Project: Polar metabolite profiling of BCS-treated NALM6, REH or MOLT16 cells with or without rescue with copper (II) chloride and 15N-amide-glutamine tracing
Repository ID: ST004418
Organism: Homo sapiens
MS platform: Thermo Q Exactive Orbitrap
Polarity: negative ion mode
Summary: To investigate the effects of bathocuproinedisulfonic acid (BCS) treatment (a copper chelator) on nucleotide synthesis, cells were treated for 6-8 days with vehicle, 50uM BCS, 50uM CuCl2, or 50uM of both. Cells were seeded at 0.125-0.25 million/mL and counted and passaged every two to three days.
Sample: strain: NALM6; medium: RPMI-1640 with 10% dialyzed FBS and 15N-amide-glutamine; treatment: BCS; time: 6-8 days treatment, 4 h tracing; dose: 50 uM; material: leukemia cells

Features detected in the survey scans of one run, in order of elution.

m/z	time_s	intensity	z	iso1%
309.993	746	1.6e5	-	-
604.071	747	3.1e5	1	35
388.966	747	2.4e5	1	12
277.057	747	1.5e5	-	-
425.074	747	1.3e5	-	-
333.047	749	2.2e5	-	-
198.987	750	2.7e5	-	-
177.042	750	1.3e5	-	-
116.985	752	1.6e6	-	-
369.000	752	2.7e5	1	7
201.041	752	2.0e5	-	-
503.947	752	1.8e5	-	-
382.063	753	3.0e5	-	-
421.064	753	2.7e5	-	-
481.978	753	3.7e5	1	48
219.015	753	1.9e5	-	-
527.069	753	1.3e5	1	26
87.009	755	6.6e5	-	-
151.995	755	4.4e5	-	-
251.470	755	3.1e5	-	-
251.969	755	1.8e5	-	-
169.016	755	1.3e5	-	-
154.949	755	1.2e5	-	-
353.052	755	1.2e5	-	-
197.912	756	3.0e5	-	-
431.047	756	1.5e5	1	10
252.468	756	1.3e5	-	-
363.038	758	7.9e5	-	-
247.010	758	4.6e5	-	-
184.026	758	2.3e5	-	-
362.042	758	2.2e5	-	-
449.058	758	2.1e5	-	-
291.036	758	1.6e5	-	-
380.053	759	4.9e5	-	-
337.042	759	3.9e5	1	13
274.058	759	1.7e5	-	-
261.073	759	1.4e5	-	-
286.069	759	1.2e6	-	-
153.991	759	3.7e5	-	-
140.037	759	2.8e5	-	-
123.996	759	2.4e5	-	-
243.063	759	2.1e5	-	-
336.066	759	1.4e5	1	12
101.061	759	1.3e5	-	-
286.920	759	1.3e5	-	-
128.999	759	1.2e5	-	-
305.076	761	3.1e5	-	-
166.016	761	2.4e5	-	-
360.058	761	2.0e5	-	-
390.068	761	1.7e5	1	10
330.047	761	1.7e5	1	30
422.069	761	1.4e5	-	-
288.037	761	1.2e5	-	-
460.901	761	1.2e5	-	-
197.978	762	1.7e6	-	-
197.915	762	1.1e6	-	-
305.083	762	4.1e5	-	-
154.986	762	3.7e5	-	-
326.061	762	3.6e5	1	20
153.947	762	3.0e5	-	-
359.026	762	2.7e5	1	20
130.034	762	2.0e5	-	-
111.996	762	1.8e5	-	-
287.072	762	1.5e5	-	-
364.042	762	1.2e5	-	-
197.997	764	1.9e6	-	-
135.988	764	9.7e5	-	-
197.975	764	7.3e5	-	-
96.970	764	7.0e5	-	-
107.992	764	5.9e5	-	-
319.031	764	5.9e5	-	-
108.994	764	3.8e5	-	-
197.972	764	3.3e5	-	-
164.019	764	1.9e5	-	-
440.945	764	1.7e5	1	10
287.053	764	1.6e5	-	-
126.987	764	1.5e5	-	-
395.083	764	1.3e5	-	-
257.031	764	1.2e5	-	-
124.996	765	1.1e6	-	-
98.490	765	6.4e5	-	-
154.998	765	4.2e5	-	-
378.049	765	3.0e5	-	-
154.049	765	3.0e5	-	-
124.988	765	2.2e5	-	-
123.988	765	2.2e5	-	-
167.990	765	2.0e5	-	-
227.203	765	1.7e5	-	-
112.990	765	1.7e5	-	-
372.058	765	1.7e5	-	-
94.996	765	1.6e5	-	-
155.977	765	1.3e5	-	-
322.981	765	1.3e5	-	-
352.053	765	1.2e5	-	-
108.005	767	1.3e6	1	8
173.010	767	1.1e6	-	-
151.995	767	1.1e6	-	-
136.996	767	1.0e6	-	-
200.987	767	1.0e6	-	-
168.985	767	9.6e5	-	-
